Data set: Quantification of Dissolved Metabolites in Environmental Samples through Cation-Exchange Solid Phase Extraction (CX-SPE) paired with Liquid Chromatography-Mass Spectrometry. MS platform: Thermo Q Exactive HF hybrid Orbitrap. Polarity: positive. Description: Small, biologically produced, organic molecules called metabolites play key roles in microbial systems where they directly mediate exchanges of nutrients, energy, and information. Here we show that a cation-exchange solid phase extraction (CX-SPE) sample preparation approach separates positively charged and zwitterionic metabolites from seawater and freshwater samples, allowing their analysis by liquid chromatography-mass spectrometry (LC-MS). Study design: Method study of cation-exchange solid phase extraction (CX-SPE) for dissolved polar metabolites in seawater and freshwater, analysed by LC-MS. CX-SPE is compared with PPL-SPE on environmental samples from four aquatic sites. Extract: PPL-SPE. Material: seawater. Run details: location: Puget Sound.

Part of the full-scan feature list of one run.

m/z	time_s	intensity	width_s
410.182	371	2.3e4	59
302.138	371	2.3e4	60
78.956	371	1.9e4	23
188.071	372	2.8e4	25
154.098	374	2.2e4	16
155.087	374	2.2e4	16
67.030	375	2.2e4	81
181.109	375	2.0e4	13
410.374	375	1.8e4	13
154.123	376	3.2e4	41
218.211	376	2.4e4	26
371.327	376	2.1e4	9
172.133	377	1.3e5	28
290.269	377	6.9e4	297
416.214	377	2.8e4	46
179.035	377	2.4e4	29
209.129	377	2.3e4	138
100.087	377	1.9e4	12
295.129	377	1.8e4	9
294.206	377	1.8e4	8
87.092	378	1.5e5	4
197.128	378	2.2e4	17
112.062	379	5.0e4	20
144.081	379	2.2e4	13
240.123	379	2.1e4	12
134.097	379	2.0e4	30
119.086	379	1.9e4	34
195.027	380	1.1e5	23
244.264	380	2.5e4	154
354.336	380	2.0e4	5
380.173	381	5.4e4	76
120.056	381	3.7e4	29
237.123	381	2.2e4	18
247.166	382	2.2e4	28
106.065	382	2.1e4	10
167.082	382	1.9e4	26
406.222	382	1.8e4	8
208.133	383	3.0e4	42
113.060	383	2.4e4	93
134.118	383	2.1e4	11
179.064	383	2.0e4	26
406.056	383	1.9e4	6
717.126	383	1.9e4	6
91.095	384	2.9e4	110
225.123	384	2.6e4	68
148.112	384	2.5e4	70
188.128	384	2.1e4	26
398.125	385	3.4e4	39
126.077	385	3.4e4	11
280.121	385	2.8e4	76
275.103	385	1.8e4	8
441.271	385	1.6e5	377
127.062	385	2.3e4	18
172.170	385	2.3e4	34
158.096	385	2.3e4	38
445.667	385	2.2e4	21
399.972	385	2.1e4	13
331.202	386	2.2e4	19
108.081	386	2.2e4	17
244.118	390	2.2e4	26
197.092	390	2.0e4	24
297.049	390	2.0e4	9
82.049	390	1.9e4	9
211.071	391	2.6e4	11
170.027	391	2.1e4	10
216.124	391	2.1e4	32
168.065	391	2.1e4	34
265.118	391	2.0e4	11
399.347	391	2.0e4	11
392.192	391	1.9e4	22
283.129	391	1.8e4	8
279.159	392	2.8e4	29
195.088	392	2.6e4	25
288.144	392	2.3e4	30
484.057	392	2.2e4	36
245.095	392	2.0e4	27
371.327	392	1.9e4	11
339.264	392	1.9e4	17
172.097	392	1.9e4	13
185.165	393	7.8e4	35
211.108	393	2.6e4	24
381.110	393	2.2e4	28
331.201	393	2.1e4	21
124.039	393	2.0e4	24
280.155	393	1.9e4	12
105.045	394	1.3e5	52
121.029	394	2.9e4	91
330.060	395	5.1e4	36
105.070	395	2.1e4	23
183.077	396	2.5e4	32
123.081	397	2.8e4	172
167.082	397	2.1e4	21
318.155	397	2.0e4	33
336.147	398	3.8e4	168
161.096	398	2.5e4	112
212.164	398	2.3e4	46
140.071	398	2.2e4	57
318.170	398	2.1e4	11
298.165	398	1.9e4	5
275.104	398	1.8e4	6
